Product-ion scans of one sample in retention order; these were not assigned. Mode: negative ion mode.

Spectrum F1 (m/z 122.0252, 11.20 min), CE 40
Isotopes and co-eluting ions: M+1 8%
| m/z | rel. int. |
|---|---|
| 66.0349 | 45 |
| 66.9630 | 11 |
| 94.0299 | 100 |
| 105.9384 | 11 |
| 122.0248 | 81 |

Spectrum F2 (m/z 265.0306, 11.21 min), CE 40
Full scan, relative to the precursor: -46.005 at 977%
| m/z | rel. int. |
|---|---|
| 80.0409 | 8 |
| 131.0137 | 19 |
| 133.0094 | 100 |
| 133.0196 | 13 |
| 142.9255 | 31 |
| 204.9140 | 9 |
| 221.0235 | 25 |
| 265.0319 | 30 |

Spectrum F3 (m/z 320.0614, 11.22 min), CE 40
| m/z | rel. int. |
|---|---|
| 96.2618 | 84 |
| 133.4772 | 98 |
| 135.4241 | 92 |
| 159.3405 | 74 |
| 183.7121 | 100 |
| 214.9021 | 85 |
| 281.3026 | 81 |

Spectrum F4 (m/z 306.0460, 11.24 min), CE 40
| m/z | rel. int. |
|---|---|
| 130.0180 | 20 |
| 131.0137 | 31 |
| 174.0239 | 77 |
| 175.0210 | 100 |
| 288.0351 | 91 |

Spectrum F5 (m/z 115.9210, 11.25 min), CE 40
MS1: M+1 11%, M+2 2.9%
| m/z | rel. int. |
|---|---|
| 99.9261 | 40 |
| 100.9262 | 1 |
| 115.9210 | 100 |

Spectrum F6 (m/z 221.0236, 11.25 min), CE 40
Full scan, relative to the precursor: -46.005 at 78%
| m/z | rel. int. |
|---|---|
| 59.0138 | 3 |
| 87.0066 | 2 |
| 89.0024 | 11 |
| 89.8851 | 2 |
| 144.9930 | 2 |
| 177.9684 | 3 |
| 221.0236 | 100 |

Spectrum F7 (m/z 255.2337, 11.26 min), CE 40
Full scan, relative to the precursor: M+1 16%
| m/z | rel. int. |
|---|---|
| 255.1488 | 1 |
| 255.2336 | 100 |
| 255.2996 | 1 |

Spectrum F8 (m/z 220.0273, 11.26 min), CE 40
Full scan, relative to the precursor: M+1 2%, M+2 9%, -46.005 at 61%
| m/z | rel. int. |
|---|---|
| 87.0066 | 3 |
| 88.0058 | 4 |
| 89.0023 | 8 |
| 117.9288 | 4 |
| 118.9251 | 3 |
| 142.9248 | 4 |
| 143.9253 | 6 |
| 175.9514 | 3 |
| 202.8496 | 4 |
| 220.0272 | 100 |

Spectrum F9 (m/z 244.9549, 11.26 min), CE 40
| m/z | rel. int. |
|---|---|
| 80.0514 | 1 |
| 141.9287 | 2 |
| 142.9253 | 100 |
| 143.9252 | 8 |
| 144.9234 | 2 |
| 244.9552 | 47 |

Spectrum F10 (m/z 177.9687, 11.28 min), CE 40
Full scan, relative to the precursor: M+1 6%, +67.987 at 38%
| m/z | rel. int. |
|---|---|
| 51.4635 | 4 |
| 59.0140 | 100 |
| 87.2111 | 4 |
| 90.9237 | 4 |
| 124.7671 | 4 |

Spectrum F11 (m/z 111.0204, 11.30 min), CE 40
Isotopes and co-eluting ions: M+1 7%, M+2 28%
| m/z | rel. int. |
|---|---|
| 62.8971 | 27 |
| 101.1382 | 24 |
| 111.0205 | 100 |

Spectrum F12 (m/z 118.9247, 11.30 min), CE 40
| m/z | rel. int. |
|---|---|
| 99.9259 | 2 |
| 101.9244 | 4 |
| 101.9309 | 1 |
| 112.0104 | 1 |
| 118.9246 | 100 |

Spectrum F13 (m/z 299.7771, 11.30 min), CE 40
| m/z | rel. int. |
|---|---|
| 100.0183 | 8 |
| 199.8519 | 100 |
| 299.7773 | 40 |

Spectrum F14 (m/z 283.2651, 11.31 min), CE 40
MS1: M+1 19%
| m/z | rel. int. |
|---|---|
| 283.1725 | 1 |
| 283.1880 | 1 |
| 283.2650 | 100 |
| 283.3216 | 1 |
| 283.3384 | 1 |

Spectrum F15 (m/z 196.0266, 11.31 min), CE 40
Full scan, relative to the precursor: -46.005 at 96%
| m/z | rel. int. |
|---|---|
| 57.9248 | 32 |
| 132.0135 | 100 |
| 133.0101 | 79 |
| 175.1479 | 36 |
| 178.0165 | 48 |

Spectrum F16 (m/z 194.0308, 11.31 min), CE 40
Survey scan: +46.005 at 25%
| m/z | rel. int. |
|---|---|
| 59.0139 | 100 |
| 112.1250 | 30 |
| 130.0173 | 54 |
| 159.8824 | 30 |
| 176.8955 | 58 |

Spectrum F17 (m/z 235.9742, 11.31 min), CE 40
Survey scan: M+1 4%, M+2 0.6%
| m/z | rel. int. |
|---|---|
| 59.0140 | 100 |
| 60.0175 | 2 |
| 191.9846 | 8 |
| 208.9512 | 3 |
| 235.9740 | 5 |

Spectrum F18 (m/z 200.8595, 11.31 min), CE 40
| m/z | rel. int. |
|---|---|
| 59.0141 | 3 |
| 99.9261 | 100 |
| 100.9262 | 3 |
| 200.8597 | 68 |

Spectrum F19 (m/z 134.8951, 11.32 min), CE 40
| m/z | rel. int. |
|---|---|
| 99.9261 | 6 |
| 134.8950 | 100 |

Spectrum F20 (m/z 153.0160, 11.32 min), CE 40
| m/z | rel. int. |
|---|---|
| 87.9627 | 5 |
| 133.0096 | 100 |
| 134.0087 | 4 |
| 153.0163 | 15 |

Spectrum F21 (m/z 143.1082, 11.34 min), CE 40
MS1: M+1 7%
| m/z | rel. int. |
|---|---|
| 99.9260 | 30 |
| 115.9210 | 24 |
| 143.1081 | 100 |

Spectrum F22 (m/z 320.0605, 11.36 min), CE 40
| m/z | rel. int. |
|---|---|
| 71.0476 | 51 |
| 95.9127 | 50 |
| 143.1082 | 100 |
| 265.3310 | 51 |
| 288.0361 | 57 |
| 302.2992 | 86 |

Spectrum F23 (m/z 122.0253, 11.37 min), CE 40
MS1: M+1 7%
| m/z | rel. int. |
|---|---|
| 66.0352 | 40 |
| 94.0302 | 100 |
| 122.0253 | 74 |

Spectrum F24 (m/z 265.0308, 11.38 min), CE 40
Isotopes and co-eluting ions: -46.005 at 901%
| m/z | rel. int. |
|---|---|
| 80.9655 | 10 |
| 131.0142 | 21 |
| 133.0096 | 100 |
| 142.9256 | 23 |
| 221.0241 | 22 |
| 245.0231 | 7 |
| 247.0220 | 14 |
| 265.0308 | 17 |

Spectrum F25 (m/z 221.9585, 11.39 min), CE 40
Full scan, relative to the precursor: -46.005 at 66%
| m/z | rel. int. |
|---|---|
| 59.0139 | 100 |
| 177.9672 | 78 |
| 179.9456 | 37 |

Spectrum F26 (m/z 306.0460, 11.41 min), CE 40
| m/z | rel. int. |
|---|---|
| 101.1361 | 14 |
| 130.0173 | 14 |
| 131.0139 | 38 |
| 151.0036 | 15 |
| 174.0248 | 88 |
| 175.0214 | 81 |
| 288.0358 | 100 |
| 302.2927 | 15 |
| 306.0451 | 26 |

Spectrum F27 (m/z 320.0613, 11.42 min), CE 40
| m/z | rel. int. |
|---|---|
| 52.0591 | 83 |
| 85.0543 | 74 |
| 174.8301 | 79 |
| 184.8833 | 76 |
| 302.2832 | 100 |

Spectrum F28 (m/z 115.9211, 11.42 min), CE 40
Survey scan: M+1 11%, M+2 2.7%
| m/z | rel. int. |
|---|---|
| 99.9261 | 39 |
| 99.9462 | 1 |
| 100.9264 | 1 |
| 115.9210 | 100 |

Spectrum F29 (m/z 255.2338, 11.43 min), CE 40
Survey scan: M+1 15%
| m/z | rel. int. |
|---|---|
| 63.8077 | 1 |
| 255.2336 | 100 |

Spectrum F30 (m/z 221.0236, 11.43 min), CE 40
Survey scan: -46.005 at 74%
| m/z | rel. int. |
|---|---|
| 59.0140 | 4 |
| 87.0067 | 4 |
| 89.0023 | 10 |
| 142.9258 | 4 |
| 178.9476 | 3 |
| 221.0237 | 100 |

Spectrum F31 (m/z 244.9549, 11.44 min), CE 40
| m/z | rel. int. |
|---|---|
| 86.9219 | 2 |
| 141.9291 | 3 |
| 142.9252 | 100 |
| 143.9249 | 8 |
| 144.9229 | 2 |
| 244.9552 | 51 |

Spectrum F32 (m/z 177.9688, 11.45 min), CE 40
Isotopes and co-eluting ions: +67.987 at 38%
| m/z | rel. int. |
|---|---|
| 59.0140 | 100 |
| 63.1056 | 4 |
| 82.9529 | 5 |
| 95.7487 | 4 |
| 151.8261 | 4 |

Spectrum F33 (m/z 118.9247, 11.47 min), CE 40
| m/z | rel. int. |
|---|---|
| 99.9260 | 2 |
| 101.9245 | 4 |
| 101.9311 | 1 |
| 102.9302 | 1 |
| 118.9246 | 100 |

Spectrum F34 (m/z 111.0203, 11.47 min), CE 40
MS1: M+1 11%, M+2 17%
| m/z | rel. int. |
|---|---|
| 54.9726 | 42 |
| 67.0061 | 50 |
| 111.0203 | 100 |

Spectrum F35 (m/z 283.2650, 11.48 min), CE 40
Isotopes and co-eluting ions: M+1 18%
| m/z | rel. int. |
|---|---|
| 283.1918 | 1 |
| 283.2650 | 100 |
| 283.3390 | 1 |

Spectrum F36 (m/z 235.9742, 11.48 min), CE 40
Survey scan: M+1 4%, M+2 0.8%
| m/z | rel. int. |
|---|---|
| 59.0140 | 100 |
| 60.0174 | 2 |
| 191.9844 | 8 |
| 208.9512 | 3 |
| 235.9740 | 5 |

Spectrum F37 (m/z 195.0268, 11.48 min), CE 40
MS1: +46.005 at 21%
| m/z | rel. int. |
|---|---|
| 101.1389 | 38 |
| 131.0150 | 60 |
| 132.0132 | 42 |
| 175.0240 | 34 |
| 176.8952 | 100 |

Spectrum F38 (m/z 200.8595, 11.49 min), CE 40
| m/z | rel. int. |
|---|---|
| 59.0141 | 3 |
| 99.9261 | 100 |
| 100.9263 | 4 |
| 200.8597 | 70 |

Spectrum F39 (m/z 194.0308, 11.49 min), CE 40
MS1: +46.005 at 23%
| m/z | rel. int. |
|---|---|
| 59.0140 | 100 |
| 94.8785 | 28 |
| 130.0181 | 43 |
| 176.8946 | 48 |
| 179.9502 | 34 |

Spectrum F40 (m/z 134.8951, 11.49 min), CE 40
| m/z | rel. int. |
|---|---|
| 99.9261 | 6 |
| 117.9196 | 1 |
| 134.8950 | 100 |

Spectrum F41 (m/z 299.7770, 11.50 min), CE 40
| m/z | rel. int. |
|---|---|
| 59.9053 | 8 |
| 150.8193 | 9 |
| 199.8519 | 100 |
| 299.7770 | 56 |

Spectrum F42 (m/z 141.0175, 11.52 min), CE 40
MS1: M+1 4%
| m/z | rel. int. |
|---|---|
| 59.0140 | 100 |
| 97.2023 | 9 |
| 101.2689 | 12 |
| 104.7562 | 10 |
| 114.1664 | 10 |
| 127.3295 | 11 |

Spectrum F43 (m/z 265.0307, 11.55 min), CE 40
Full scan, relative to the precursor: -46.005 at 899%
| m/z | rel. int. |
|---|---|
| 131.0136 | 17 |
| 132.0134 | 8 |
| 133.0095 | 100 |
| 133.0196 | 13 |
| 142.9252 | 21 |
| 174.8518 | 8 |
| 182.9428 | 7 |
| 220.9057 | 8 |
| 221.0236 | 19 |
| 265.0304 | 25 |

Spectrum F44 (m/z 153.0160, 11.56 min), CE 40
| m/z | rel. int. |
|---|---|
| 51.5575 | 4 |
| 101.5940 | 5 |
| 133.0097 | 100 |
| 153.0164 | 21 |

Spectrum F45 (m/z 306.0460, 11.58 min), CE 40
| m/z | rel. int. |
|---|---|
| 102.0375 | 14 |
| 130.0177 | 34 |
| 131.0143 | 27 |
| 174.0245 | 89 |
| 175.0210 | 100 |
| 288.0356 | 68 |
| 306.0466 | 32 |

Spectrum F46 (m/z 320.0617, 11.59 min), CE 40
| m/z | rel. int. |
|---|---|
| 99.0039 | 84 |
| 142.8943 | 96 |
| 160.1190 | 88 |
| 234.2542 | 100 |
| 236.9018 | 90 |

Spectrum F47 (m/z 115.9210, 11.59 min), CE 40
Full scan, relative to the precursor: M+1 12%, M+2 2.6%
| m/z | rel. int. |
|---|---|
| 99.9261 | 39 |
| 100.9264 | 1 |
| 115.9210 | 100 |

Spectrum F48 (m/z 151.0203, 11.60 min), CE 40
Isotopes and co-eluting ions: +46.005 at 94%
| m/z | rel. int. |
|---|---|
| 95.9352 | 7 |
| 108.0224 | 8 |
| 113.9270 | 6 |
| 114.0599 | 7 |
| 118.9001 | 9 |
| 131.0143 | 100 |
| 132.0134 | 25 |
| 136.0171 | 36 |
| 151.0204 | 8 |

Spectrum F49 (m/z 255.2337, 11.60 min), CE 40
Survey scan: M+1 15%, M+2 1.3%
| m/z | rel. int. |
|---|---|
| 255.1729 | 1 |
| 255.2337 | 100 |
| 255.3006 | 1 |
| 255.3085 | 1 |

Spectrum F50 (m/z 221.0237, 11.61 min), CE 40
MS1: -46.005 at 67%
| m/z | rel. int. |
|---|---|
| 59.0140 | 4 |
| 87.0069 | 3 |
| 89.0029 | 11 |
| 116.8720 | 2 |
| 133.0098 | 2 |
| 136.0720 | 2 |
| 177.9676 | 3 |
| 221.0237 | 100 |

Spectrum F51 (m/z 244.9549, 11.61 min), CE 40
| m/z | rel. int. |
|---|---|
| 63.9117 | 1 |
| 141.9291 | 2 |
| 142.8966 | 2 |
| 142.9253 | 100 |
| 143.9251 | 7 |
| 152.0733 | 1 |
| 170.9367 | 2 |
| 214.9452 | 2 |
| 244.9552 | 45 |

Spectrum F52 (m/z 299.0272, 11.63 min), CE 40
| m/z | rel. int. |
|---|---|
| 150.9889 | 28 |
| 183.1307 | 13 |
| 199.8530 | 100 |
| 199.8731 | 21 |
| 266.9646 | 22 |
| 282.9954 | 55 |
| 299.0263 | 97 |

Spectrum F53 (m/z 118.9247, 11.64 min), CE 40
| m/z | rel. int. |
|---|---|
| 63.8928 | 1 |
| 99.9259 | 2 |
| 101.9243 | 4 |
| 101.9305 | 1 |
| 118.9246 | 100 |

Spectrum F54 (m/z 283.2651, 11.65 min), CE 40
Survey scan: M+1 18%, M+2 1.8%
| m/z | rel. int. |
|---|---|
| 70.8152 | 1 |
| 283.2650 | 100 |

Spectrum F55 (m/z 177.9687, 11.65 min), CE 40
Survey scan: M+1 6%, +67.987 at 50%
| m/z | rel. int. |
|---|---|
| 52.7907 | 4 |
| 54.0536 | 4 |
| 59.0141 | 100 |
| 79.1426 | 4 |
| 101.1358 | 4 |
| 108.3844 | 4 |
| 144.5862 | 5 |
| 154.6824 | 5 |

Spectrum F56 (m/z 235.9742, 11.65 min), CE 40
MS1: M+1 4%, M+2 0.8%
| m/z | rel. int. |
|---|---|
| 59.0140 | 100 |
| 60.0174 | 2 |
| 191.9845 | 7 |
| 208.9509 | 3 |
| 235.9740 | 5 |

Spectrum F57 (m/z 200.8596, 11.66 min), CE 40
| m/z | rel. int. |
|---|---|
| 59.0141 | 3 |
| 99.9057 | 2 |
| 99.9261 | 100 |
| 100.9263 | 3 |
| 200.8597 | 69 |

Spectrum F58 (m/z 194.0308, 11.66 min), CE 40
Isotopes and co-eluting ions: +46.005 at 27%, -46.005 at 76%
| m/z | rel. int. |
|---|---|
| 59.0138 | 77 |
| 110.0656 | 43 |
| 130.0176 | 100 |
| 176.8954 | 72 |

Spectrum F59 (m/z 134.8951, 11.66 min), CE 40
| m/z | rel. int. |
|---|---|
| 99.9262 | 6 |
| 117.9193 | 1 |
| 134.8950 | 100 |

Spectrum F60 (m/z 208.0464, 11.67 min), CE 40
| m/z | rel. int. |
|---|---|
| 56.3429 | 17 |
| 59.0141 | 100 |
| 59.0170 | 19 |
| 59.1935 | 16 |
| 71.1765 | 21 |
| 178.9113 | 76 |

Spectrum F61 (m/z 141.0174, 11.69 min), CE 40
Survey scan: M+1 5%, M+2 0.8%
| m/z | rel. int. |
|---|---|
| 59.0140 | 100 |
| 99.9258 | 12 |
| 104.0044 | 12 |

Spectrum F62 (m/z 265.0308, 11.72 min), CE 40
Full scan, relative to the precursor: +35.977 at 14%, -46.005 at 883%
| m/z | rel. int. |
|---|---|
| 55.0604 | 6 |
| 60.8953 | 7 |
| 123.0259 | 6 |
| 131.0143 | 20 |
| 133.0097 | 100 |
| 142.9254 | 24 |
| 220.9026 | 9 |
| 221.0250 | 23 |
| 247.0194 | 10 |
| 265.0318 | 26 |

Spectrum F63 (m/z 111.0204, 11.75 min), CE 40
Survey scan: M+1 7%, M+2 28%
| m/z | rel. int. |
|---|---|
| 110.9758 | 100 |
| 111.0094 | 39 |
| 111.0201 | 51 |
| 111.0454 | 47 |

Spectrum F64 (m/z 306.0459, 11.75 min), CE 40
| m/z | rel. int. |
|---|---|
| 130.0180 | 23 |
| 131.0136 | 25 |
| 161.0102 | 13 |
| 174.0247 | 89 |
| 175.0210 | 80 |
| 288.0359 | 100 |
| 289.0302 | 16 |
| 306.0475 | 19 |

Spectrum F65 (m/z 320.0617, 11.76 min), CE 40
| m/z | rel. int. |
|---|---|
| 127.1654 | 77 |
| 154.8277 | 75 |
| 175.0209 | 92 |
| 219.1358 | 89 |
| 302.2886 | 100 |

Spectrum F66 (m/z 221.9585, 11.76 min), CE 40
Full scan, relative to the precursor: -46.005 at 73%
| m/z | rel. int. |
|---|---|
| 59.0140 | 100 |
| 63.9302 | 39 |
| 156.9913 | 39 |

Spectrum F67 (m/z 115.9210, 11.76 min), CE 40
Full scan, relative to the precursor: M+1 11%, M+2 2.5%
| m/z | rel. int. |
|---|---|
| 99.9261 | 40 |
| 100.9262 | 1 |
| 115.9210 | 100 |

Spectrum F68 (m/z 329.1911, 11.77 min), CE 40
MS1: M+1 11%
| m/z | rel. int. |
|---|---|
| 142.9255 | 100 |
| 302.2990 | 59 |
| 329.1922 | 63 |

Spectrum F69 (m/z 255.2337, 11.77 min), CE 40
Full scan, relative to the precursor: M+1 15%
| m/z | rel. int. |
|---|---|
| 255.1695 | 1 |
| 255.2335 | 100 |
| 255.3150 | 1 |

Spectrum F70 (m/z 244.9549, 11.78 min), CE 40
| m/z | rel. int. |
|---|---|
| 55.9501 | 2 |
| 134.0328 | 2 |
| 141.9282 | 2 |
| 142.8913 | 2 |
| 142.9252 | 100 |
| 143.9249 | 9 |
| 170.9382 | 2 |
| 244.9551 | 52 |

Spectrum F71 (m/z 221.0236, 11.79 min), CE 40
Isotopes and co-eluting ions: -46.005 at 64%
| m/z | rel. int. |
|---|---|
| 52.0172 | 2 |
| 59.0138 | 3 |
| 87.0066 | 3 |
| 89.0027 | 10 |
| 106.9987 | 2 |
| 142.9254 | 3 |
| 169.8373 | 2 |
| 177.0166 | 3 |
| 221.0238 | 100 |

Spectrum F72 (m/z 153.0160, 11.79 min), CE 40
| m/z | rel. int. |
|---|---|
| 82.2224 | 5 |
| 105.0379 | 5 |
| 133.0095 | 100 |
| 153.0162 | 19 |

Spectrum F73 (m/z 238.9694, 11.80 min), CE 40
| m/z | rel. int. |
|---|---|
| 59.0140 | 100 |
| 116.9287 | 27 |
| 194.9062 | 16 |
| 207.0413 | 18 |
| 238.9707 | 9 |

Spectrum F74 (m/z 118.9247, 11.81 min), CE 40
| m/z | rel. int. |
|---|---|
| 99.9261 | 2 |
| 101.9241 | 4 |
| 101.9306 | 1 |
| 118.9246 | 100 |

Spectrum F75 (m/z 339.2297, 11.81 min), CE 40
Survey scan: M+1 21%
| m/z | rel. int. |
|---|---|
| 80.0255 | 12 |
| 197.9301 | 15 |
| 234.1917 | 13 |
| 339.2295 | 100 |

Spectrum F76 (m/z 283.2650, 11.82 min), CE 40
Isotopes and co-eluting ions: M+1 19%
| m/z | rel. int. |
|---|---|
| 70.8154 | 1 |
| 283.2649 | 100 |

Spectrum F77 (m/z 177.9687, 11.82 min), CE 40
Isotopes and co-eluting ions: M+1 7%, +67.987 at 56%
| m/z | rel. int. |
|---|---|
| 59.0140 | 100 |
| 62.7716 | 5 |
| 79.2481 | 5 |
| 114.1725 | 6 |
| 121.7871 | 5 |

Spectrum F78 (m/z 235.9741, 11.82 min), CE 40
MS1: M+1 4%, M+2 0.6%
| m/z | rel. int. |
|---|---|
| 59.0140 | 100 |
| 60.0173 | 2 |
| 191.9846 | 8 |
| 208.9514 | 3 |
| 235.9742 | 5 |

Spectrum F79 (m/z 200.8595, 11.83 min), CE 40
| m/z | rel. int. |
|---|---|
| 59.0140 | 4 |
| 99.9261 | 100 |
| 99.9463 | 2 |
| 100.9262 | 4 |
| 200.8596 | 69 |

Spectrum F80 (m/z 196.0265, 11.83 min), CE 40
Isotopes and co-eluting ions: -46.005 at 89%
| m/z | rel. int. |
|---|---|
| 60.1079 | 33 |
| 95.2562 | 41 |
| 110.6418 | 35 |
| 132.0137 | 100 |
| 181.9715 | 32 |

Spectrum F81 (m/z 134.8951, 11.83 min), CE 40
| m/z | rel. int. |
|---|---|
| 99.9261 | 5 |
| 117.9187 | 1 |
| 134.8950 | 100 |

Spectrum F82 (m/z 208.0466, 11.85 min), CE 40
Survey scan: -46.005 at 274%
| m/z | rel. int. |
|---|---|
| 50.1988 | 26 |
| 55.4346 | 21 |
| 59.0140 | 100 |
| 143.9272 | 25 |
| 178.9109 | 95 |

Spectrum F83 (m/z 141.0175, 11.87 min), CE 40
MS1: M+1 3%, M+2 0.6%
| m/z | rel. int. |
|---|---|
| 59.0140 | 100 |
| 84.9175 | 13 |
| 99.9258 | 16 |

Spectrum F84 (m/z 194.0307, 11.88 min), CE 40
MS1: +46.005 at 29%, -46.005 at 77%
| m/z | rel. int. |
|---|---|
| 59.0138 | 100 |
| 79.1653 | 43 |
| 94.9001 | 42 |
| 154.7149 | 43 |
| 176.8955 | 81 |
| 182.6505 | 45 |

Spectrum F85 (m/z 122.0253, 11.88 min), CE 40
| m/z | rel. int. |
|---|---|
| 66.0351 | 38 |
| 94.0302 | 100 |
| 122.0252 | 93 |

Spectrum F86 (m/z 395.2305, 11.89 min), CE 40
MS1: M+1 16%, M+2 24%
| m/z | rel. int. |
|---|---|
| 59.0138 | 73 |
| 128.1311 | 60 |
| 270.0256 | 65 |
| 292.0792 | 66 |
| 302.2831 | 100 |
| 325.8951 | 62 |
| 341.3903 | 63 |

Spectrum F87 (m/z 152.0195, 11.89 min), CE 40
| m/z | rel. int. |
|---|---|
| 95.0728 | 8 |
| 111.8819 | 8 |
| 132.0132 | 100 |
| 133.0092 | 37 |
| 152.0205 | 15 |

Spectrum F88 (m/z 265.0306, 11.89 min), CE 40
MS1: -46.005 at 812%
| m/z | rel. int. |
|---|---|
| 102.9925 | 6 |
| 131.0139 | 25 |
| 133.0095 | 100 |
| 142.9252 | 22 |
| 221.0240 | 21 |
| 247.0199 | 6 |
| 265.0320 | 30 |

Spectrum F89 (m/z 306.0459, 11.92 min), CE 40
| m/z | rel. int. |
|---|---|
| 101.1355 | 11 |
| 130.0172 | 10 |
| 131.0143 | 32 |
| 174.0245 | 93 |
| 175.0202 | 74 |
| 235.0643 | 12 |
| 242.8090 | 11 |
| 262.0397 | 20 |
| 288.0347 | 100 |
| 306.0464 | 23 |

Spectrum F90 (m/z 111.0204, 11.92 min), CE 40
| m/z | rel. int. |
|---|---|
| 87.5132 | 45 |
| 111.0202 | 100 |

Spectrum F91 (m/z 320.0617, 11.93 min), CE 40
| m/z | rel. int. |
|---|---|
| 74.9794 | 63 |
| 105.8894 | 77 |
| 106.0261 | 63 |
| 129.8979 | 71 |
| 152.9408 | 72 |
| 302.0519 | 89 |
| 302.2783 | 100 |
| 302.3093 | 88 |

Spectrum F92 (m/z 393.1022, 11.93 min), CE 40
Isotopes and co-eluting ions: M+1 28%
| m/z | rel. int. |
|---|---|
| 80.9653 | 6 |
| 99.9262 | 100 |
| 115.9208 | 9 |
| 116.9289 | 22 |
| 171.9469 | 22 |
| 393.1035 | 51 |

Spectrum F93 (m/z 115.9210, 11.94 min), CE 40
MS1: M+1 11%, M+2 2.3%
| m/z | rel. int. |
|---|---|
| 99.9261 | 40 |
| 100.9263 | 1 |
| 115.9210 | 100 |

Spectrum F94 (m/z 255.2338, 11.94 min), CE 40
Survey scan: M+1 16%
| m/z | rel. int. |
|---|---|
| 255.1528 | 1 |
| 255.2336 | 100 |
| 255.2844 | 1 |
| 255.2973 | 1 |

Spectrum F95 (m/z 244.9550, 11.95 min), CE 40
| m/z | rel. int. |
|---|---|
| 105.1284 | 2 |
| 109.1058 | 2 |
| 114.0795 | 2 |
| 142.9253 | 100 |
| 143.9253 | 8 |
| 144.9241 | 2 |
| 170.9380 | 2 |
| 210.0764 | 1 |
| 214.9457 | 2 |
| 244.9553 | 50 |

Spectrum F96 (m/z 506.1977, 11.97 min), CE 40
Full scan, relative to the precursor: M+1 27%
| m/z | rel. int. |
|---|---|
| 63.9942 | 93 |
| 100.1017 | 100 |
| 129.8946 | 89 |
| 240.9061 | 84 |

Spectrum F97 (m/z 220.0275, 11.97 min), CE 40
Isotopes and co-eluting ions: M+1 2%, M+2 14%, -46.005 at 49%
| m/z | rel. int. |
|---|---|
| 88.0060 | 4 |
| 89.0025 | 10 |
| 117.9290 | 3 |
| 118.9250 | 3 |
| 119.9243 | 2 |
| 142.9255 | 2 |
| 143.9255 | 6 |
| 202.8529 | 2 |
| 205.1241 | 7 |
| 220.0273 | 100 |

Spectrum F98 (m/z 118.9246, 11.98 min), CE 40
| m/z | rel. int. |
|---|---|
| 99.9260 | 2 |
| 101.9243 | 4 |
| 118.9246 | 100 |

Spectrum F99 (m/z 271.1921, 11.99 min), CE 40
| m/z | rel. int. |
|---|---|
| 79.1064 | 20 |
| 101.1383 | 21 |
| 167.9314 | 26 |
| 184.0384 | 19 |
| 209.1916 | 80 |
| 211.9204 | 26 |
| 229.9310 | 35 |
| 233.9218 | 21 |
| 253.1812 | 56 |
| 271.1889 | 100 |

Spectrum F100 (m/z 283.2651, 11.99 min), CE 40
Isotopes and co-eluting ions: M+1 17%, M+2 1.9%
| m/z | rel. int. |
|---|---|
| 283.1904 | 2 |
| 283.2648 | 100 |

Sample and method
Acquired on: Thermo Q Exactive HF hybrid Orbitrap
Run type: pooled QC
Sample: chromatography: Reversed phase; Thermo Hypersil GOLD aQ (100 x 2.1mm,1.9um); material: Brain cortex
Project: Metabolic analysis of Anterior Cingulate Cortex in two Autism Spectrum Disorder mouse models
